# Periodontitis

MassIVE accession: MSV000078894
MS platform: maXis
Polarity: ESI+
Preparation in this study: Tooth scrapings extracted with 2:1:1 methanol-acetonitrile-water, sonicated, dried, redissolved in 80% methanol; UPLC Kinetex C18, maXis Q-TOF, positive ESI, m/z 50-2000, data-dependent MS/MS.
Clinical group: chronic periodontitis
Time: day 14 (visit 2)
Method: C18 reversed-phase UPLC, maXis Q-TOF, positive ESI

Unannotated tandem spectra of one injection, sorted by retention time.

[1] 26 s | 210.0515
132.103/100
210.050/16
133.104/16
175.128/10
164.929/8
168.994/8
125.991/7
130.061/7
147.113/7
167.984/7
129.099/6
176.128/6
176.058/5

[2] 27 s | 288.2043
288.203/100
185.167/15
175.122/15
143.118/11
286.124/10
270.073/9
271.177/9
176.069/8
158.010/8
213.060/8
272.166/8
271.207/8
154.087/7
270.925/7
157.143/7
216.934/7
185.990/7
213.156/6

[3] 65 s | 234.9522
234.952/100
198.931/27
216.944/24
200.946/17
208.929/17
191.944/14
162.926/12
217.942/8
213.919/8
184.974/8
222.936/8
150.961/8
170.961/7
182.938/7
209.956/7
143.937/7
212.964/6
206.807/6

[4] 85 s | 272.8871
234.953/100
216.942/47
198.933/43
214.915/29
252.963/18
180.915/17
230.931/17
158.929/14
257.971/14
129.101/13
269.919/12
260.913/12
157.103/10
228.944/10
228.084/9
128.945/9
185.903/9
224.897/9

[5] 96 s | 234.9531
234.951/100
216.940/57
198.931/41
180.915/16
221.926/15
158.929/13
150.963/11
200.941/11
164.928/11
209.950/10
212.964/10
183.910/9
232.938/9
186.927/9
179.972/8
196.071/8
121.084/8
208.928/8

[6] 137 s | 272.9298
234.951/100
216.944/55
257.970/33
252.964/24
198.933/23
185.905/13
230.933/13
216.914/10
250.073/9
239.946/9
197.896/9
232.063/9
243.910/9
227.913/9
252.731/9
174.890/8
183.899/8
194.132/8

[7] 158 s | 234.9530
234.952/100
216.940/42
198.931/37
232.928/22
231.940/21
168.925/18
218.934/15
212.928/15
200.945/14
208.929/13
204.935/12
194.903/12
213.951/12
169.933/11
156.966/11
210.954/11
207.144/11
164.920/11

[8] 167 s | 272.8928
234.952/100
216.941/51
198.931/33
269.918/22
252.963/20
257.967/13
260.910/12
214.914/12
203.915/11
242.927/10
254.919/9
205.095/7
232.926/7
215.888/7
197.125/7
212.920/6
213.027/6
220.062/6

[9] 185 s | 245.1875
245.186/100
199.179/31
239.938/31
132.102/21
230.930/19
221.927/15
200.948/14
200.185/12
198.927/9
232.945/9
232.005/8
243.109/8
188.079/8
196.076/8
239.071/7
222.925/7
231.006/7
168.058/6

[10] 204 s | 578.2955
578.294/100
120.082/38
390.174/19
172.069/14
143.118/13
198.087/13
255.115/12
231.114/12
215.113/12
189.124/12
110.072/11
205.098/11
345.153/11
217.098/11
284.134/10
288.142/9
237.119/9
186.086/9

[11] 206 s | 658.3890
658.386/100
399.238/31
253.168/23
215.136/19
183.143/14
594.267/13
185.108/12
225.165/12
173.131/12
617.784/11
120.080/11
386.132/11
467.225/11
430.181/11
607.227/11
627.924/10
243.131/10
484.318/10

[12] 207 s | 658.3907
658.385/100
253.165/16
399.239/16
617.286/13
225.171/12
530.343/10
159.090/10
590.258/10
148.061/9
364.187/9
656.371/9
254.166/9
157.059/9
211.139/9
112.084/8
183.151/8
147.077/8
371.231/8
